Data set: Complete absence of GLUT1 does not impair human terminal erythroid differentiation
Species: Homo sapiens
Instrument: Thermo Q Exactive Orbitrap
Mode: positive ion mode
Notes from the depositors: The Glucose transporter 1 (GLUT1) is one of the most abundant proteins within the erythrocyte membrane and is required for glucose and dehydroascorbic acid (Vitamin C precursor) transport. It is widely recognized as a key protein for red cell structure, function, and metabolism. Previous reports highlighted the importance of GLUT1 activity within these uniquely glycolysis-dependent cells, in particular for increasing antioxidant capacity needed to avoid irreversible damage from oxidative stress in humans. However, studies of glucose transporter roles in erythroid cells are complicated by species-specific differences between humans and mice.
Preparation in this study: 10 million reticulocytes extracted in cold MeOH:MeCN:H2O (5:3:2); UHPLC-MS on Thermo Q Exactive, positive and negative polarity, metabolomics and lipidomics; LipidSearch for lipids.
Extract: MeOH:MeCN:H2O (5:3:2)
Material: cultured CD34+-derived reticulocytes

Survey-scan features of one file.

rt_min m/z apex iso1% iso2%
2.74 131.1180 3.8e4 - -
2.74 136.0869 3.4e4 - -
2.74 124.0507 2.7e4 - -
2.74 153.1134 2.6e4 - -
2.74 690.5060 2.5e4 38 -
2.74 120.0559 2.4e4 - -
2.74 138.0661 2.1e4 - -
2.74 107.0608 2.1e4 - -
2.74 148.0868 2.0e4 - -
2.74 353.2658 1.6e4 - -
2.74 453.3335 1.6e4 - -
2.74 771.6068 1.2e4 - -
2.74 636.4589 1.0e4 - -
2.74 125.1075 9.8e3 - -
2.74 197.1033 9.6e3 - -
2.74 738.5410 8.9e3 - -
2.74 131.5336 8.7e3 - -
2.74 755.5409 7.7e3 - -
2.74 191.1276 7.4e3 - -
2.74 601.4862 6.0e3 - -
2.74 701.5581 9.0e4 - -
2.74 560.5007 5.9e4 49 -
2.74 538.5188 5.3e4 37 -
2.74 464.3132 3.9e4 28 -
2.74 431.3516 2.9e4 - -
2.74 520.5085 2.0e4 - -
2.74 781.5916 1.5e4 - -
2.74 776.5795 1.2e4 - -
2.74 385.3458 1.0e4 - -
2.74 814.6244 1.0e4 - -
2.74 174.9533 8.8e3 - -
2.74 368.4247 8.7e3 - -
2.74 822.5575 7.5e3 - -
2.74 207.0174 6.7e3 - -
2.74 137.1073 5.1e3 - -
2.75 486.2950 1.0e4 - -
2.75 154.0974 9.3e3 - -
2.75 264.2683 5.9e3 - -
2.75 169.1447 5.3e3 - -
2.76 100.0636 2.3e5 4 -
2.76 72.0690 1.6e5 - -
2.76 256.2632 1.1e5 17 -
2.76 98.0718 8.9e4 - -
2.76 95.0609 4.6e4 - -
2.76 96.0562 3.4e4 - -
2.76 68.0504 3.2e4 - -
2.76 71.0612 3.2e4 - -
2.76 72.0452 2.3e4 - -
2.76 96.0687 1.9e4 - -
2.76 152.1182 1.2e4 - -
2.76 112.0509 1.2e4 - -
2.76 86.0607 1.0e4 - -
2.76 548.3341 9.7e3 - -
2.76 798.5633 7.2e3 - -
2.77 100.5104 7.1e3 - -
2.78 407.3517 3.4e4 26 -
2.78 838.6309 1.2e4 - -
2.78 712.4875 9.7e3 - -
2.78 521.5116 8.9e3 - -
2.78 343.1312 8.1e3 - -
2.78 839.5608 7.5e3 - -
2.78 672.5242 7.5e3 - -
2.78 775.6022 6.9e3 - -
2.78 837.6057 6.3e3 - -
2.78 748.5802 5.7e3 - -
2.78 752.5182 5.7e3 - -
2.79 628.4988 2.1e4 - -
2.79 775.6380 1.3e4 - -
2.80 282.2788 1.4e5 19 -
2.80 634.4432 5.5e3 - -
2.81 584.4724 4.1e4 35 -
2.81 270.2788 1.8e4 - -
2.81 601.4195 9.6e3 - -
2.81 130.5334 7.3e3 - -
2.81 117.1389 6.8e3 - -
2.81 213.9827 6.1e3 - -
2.81 202.1801 4.8e3 - -
2.81 417.3355 1.1e4 - -
2.81 595.4109 8.8e3 - -
2.81 799.6366 8.6e3 - -
2.81 118.0654 6.6e3 - -
2.81 810.6532 6.4e3 - -
2.81 128.1071 6.1e3 - -
2.81 146.1175 5.7e3 - -
2.82 540.4463 7.4e4 36 -
2.82 545.4016 7.7e3 - -
2.82 824.6478 6.2e3 - -
2.83 85.0403 2.3e5 - -
2.83 369.3511 1.9e5 29 4
2.83 762.5034 1.5e5 48 -
2.83 579.4376 1.3e5 41 9
2.83 496.4201 1.1e5 28 -
2.83 784.4852 4.9e4 - -
2.83 501.3755 1.8e4 - -
2.83 602.5133 1.8e4 48 -
2.83 564.3651 1.3e4 - -
2.83 842.4438 9.1e3 - -
2.83 852.4715 7.6e3 - -
2.83 380.3367 7.4e3 - -
2.83 239.1486 6.8e3 - -
